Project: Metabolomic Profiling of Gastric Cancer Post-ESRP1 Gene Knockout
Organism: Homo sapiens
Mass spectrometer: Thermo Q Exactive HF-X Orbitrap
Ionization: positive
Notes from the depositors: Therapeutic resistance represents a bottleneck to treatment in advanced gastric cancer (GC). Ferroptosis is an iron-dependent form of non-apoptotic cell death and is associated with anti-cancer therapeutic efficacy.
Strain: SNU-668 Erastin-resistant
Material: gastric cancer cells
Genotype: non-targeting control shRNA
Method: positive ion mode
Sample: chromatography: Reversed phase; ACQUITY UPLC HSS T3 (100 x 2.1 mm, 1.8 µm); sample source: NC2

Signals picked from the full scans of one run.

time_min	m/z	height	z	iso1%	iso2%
7.50	88.1125	5.1e7	-	-	-
7.51	151.0351	4.1e8	-	-	-
7.51	141.0063	1.4e8	-	-	-
7.52	228.0825	2.5e7	1	10	14
7.52	338.2087	1.7e7	1	22	-
7.52	291.0074	1.6e7	1	31	-
7.53	73.5323	1.1e8	-	-	-
7.53	168.0253	7.2e7	1	13	15
7.53	110.0089	6.7e7	-	-	-
7.53	381.2509	4.0e7	1	31	46
7.53	187.0562	3.7e7	1	12	15
7.53	400.2817	2.3e7	-	-	-
7.54	209.0517	1.6e7	-	-	-
7.55	82.5375	3.3e8	-	-	-
7.55	248.9519	3.3e7	-	-	-
7.55	161.0140	2.0e7	-	-	-
7.55	74.0327	1.8e7	-	-	-
7.55	183.0333	1.6e7	-	-	-
7.55	117.9906	1.6e7	-	-	-
7.56	201.0637	2.8e8	1	11	46
7.56	141.0063	2.4e8	1	4	-
7.56	182.0328	1.5e8	1	4	44
7.56	220.0946	1.2e8	1	12	48
7.56	99.9801	2.5e7	-	-	-
7.56	161.0376	1.7e7	1	12	22
7.56	314.0169	1.6e7	1	32	-
7.56	280.9785	1.5e7	1	32	87
7.56	179.0681	1.5e7	-	-	-
7.56	419.9653	2.3e7	1	43	64
7.56	255.9568	2.2e7	1	24	55
7.56	296.9831	2.2e7	1	28	44
7.56	316.0140	2.0e7	1	27	56
7.56	253.9596	1.8e7	-	-	-
7.56	294.9861	1.6e7	1	28	-
7.56	236.9259	1.6e7	1	19	54
7.57	263.9885	1.7e8	1	26	92
7.57	160.0373	1.5e8	1	3	45
7.57	244.9576	1.2e8	1	23	93
7.57	283.0193	5.9e7	1	26	89
7.57	267.9827	4.8e7	1	20	-
7.57	287.0135	1.8e7	1	19	-
7.57	400.9343	1.7e7	1	43	72
7.58	143.0035	1.1e8	-	-	-
7.58	103.5608	1.0e8	-	-	-
7.58	82.0142	5.4e7	-	-	-
7.58	159.0169	4.5e7	-	-	-
7.58	178.0478	4.5e7	1	11	46
7.58	142.0071	3.2e7	-	-	-
7.58	124.0411	3.0e7	-	-	-
7.59	128.0192	4.5e7	-	-	-
7.59	193.6542	2.8e7	-	-	-
7.59	104.5596	2.0e7	-	-	-
7.59	73.5323	2.5e8	1	1	-
7.59	110.0089	1.9e8	1	13	-
7.59	198.0847	1.5e7	-	-	-
7.60	274.0171	1.8e8	1	27	58
7.60	254.9862	1.2e8	-	-	-
7.60	256.9834	6.4e7	1	21	23
7.60	293.0480	6.4e7	1	28	54
7.60	255.9870	3.7e7	-	-	-
7.60	278.0116	2.1e7	-	-	-
7.60	200.1129	1.8e7	-	-	-
7.61	103.5608	1.6e8	1	2	-
7.61	189.0969	1.2e8	1	5	2
7.61	183.0976	1.0e8	1	12	-
7.61	94.5471	7.7e7	-	-	-
7.61	143.0719	3.0e7	1	9	-
7.61	159.0864	2.4e7	-	-	-
7.61	165.0871	2.1e7	1	18	18
7.61	184.1180	1.8e7	1	11	16
7.61	168.0503	1.6e7	-	-	-
7.62	151.0351	1.1e9	1	12	16
7.62	170.0660	9.6e8	-	-	-
7.62	172.0635	1.4e8	-	-	-
7.62	82.0142	8.8e7	1	3	16
7.62	211.0924	8.2e7	1	8	17
7.62	128.0192	8.0e7	1	14	-
7.62	202.1285	6.4e7	-	-	-
7.62	125.0379	5.6e7	1	7	-
7.62	230.1233	5.2e7	1	12	14
7.62	188.0765	4.5e7	1	12	17
7.62	129.0396	3.8e7	1	14	-
7.62	157.0582	3.6e7	-	-	-
7.62	74.0327	3.5e7	-	-	-
7.62	144.0687	3.5e7	-	-	-
7.62	164.0666	3.3e7	1	12	21
7.62	192.0615	2.4e7	-	-	-
7.62	104.0610	1.5e7	-	-	-
7.62	94.0454	1.2e9	1	1	-
7.62	82.5375	8.1e8	-	-	-
7.62	284.0459	4.6e8	1	29	27
7.62	95.0442	1.8e8	-	-	-
7.62	83.0379	1.0e8	-	-	-
7.62	223.9886	7.9e7	1	25	26
7.62	261.0300	3.9e7	1	24	26
7.62	91.5427	3.9e7	-	-	-
7.63	265.0150	3.0e8	1	27	27
7.63	110.0089	2.0e8	1	3	17
7.63	94.5458	1.5e8	-	-	-
7.63	303.0768	1.5e8	1	28	26
7.63	83.5363	1.3e8	-	-	-
7.63	171.0662	1.0e8	-	-	-
7.63	241.9991	8.0e7	1	24	31
7.63	104.5596	2.8e7	-	-	-
7.63	161.1020	2.7e7	1	11	17
7.63	141.0507	2.2e7	-	-	-
7.63	95.5458	2.1e7	-	-	-
7.63	309.9736	1.6e7	1	35	40
7.64	123.0404	3.6e8	1	13	-
7.64	140.0555	7.4e7	1	13	-
7.64	138.0273	5.7e7	1	14	14
7.64	83.0392	5.2e7	-	-	-
7.64	152.0385	4.5e7	-	-	-
7.64	74.5310	4.2e7	-	-	-
7.64	169.0456	3.9e7	-	-	-
7.64	243.0194	3.0e7	1	29	31
7.64	160.0816	2.9e7	1	15	-
7.64	103.0506	2.9e7	-	-	-
7.64	139.5271	2.5e7	-	-	-
7.64	191.0944	1.8e7	-	-	-
7.64	185.0951	1.5e7	-	-	-
7.65	142.0712	2.4e8	-	-	-
7.65	128.0192	8.1e7	-	-	-
7.65	171.0700	2.3e7	-	-	-
7.66	91.5433	3.4e7	-	-	-
7.66	100.0246	3.0e7	-	-	-
7.68	94.0454	9.5e8	-	-	-
7.68	167.0126	2.0e7	-	-	-
7.69	102.0341	1.7e7	-	-	-
7.69	125.9862	2.2e7	-	-	-
7.70	124.0414	2.6e7	-	-	-
7.73	83.5363	5.1e7	-	-	-
7.75	82.5375	3.3e8	1	1	-
7.76	83.5363	4.4e7	-	-	-
7.77	94.0454	4.8e8	-	-	-
7.77	84.0812	2.6e8	-	-	-
7.81	142.0712	6.1e7	-	-	-
7.83	82.5375	2.4e8	-	-	-
7.84	84.0812	2.8e8	-	-	-
7.86	100.0246	2.3e7	-	-	-
7.93	82.0656	1.6e7	-	-	-
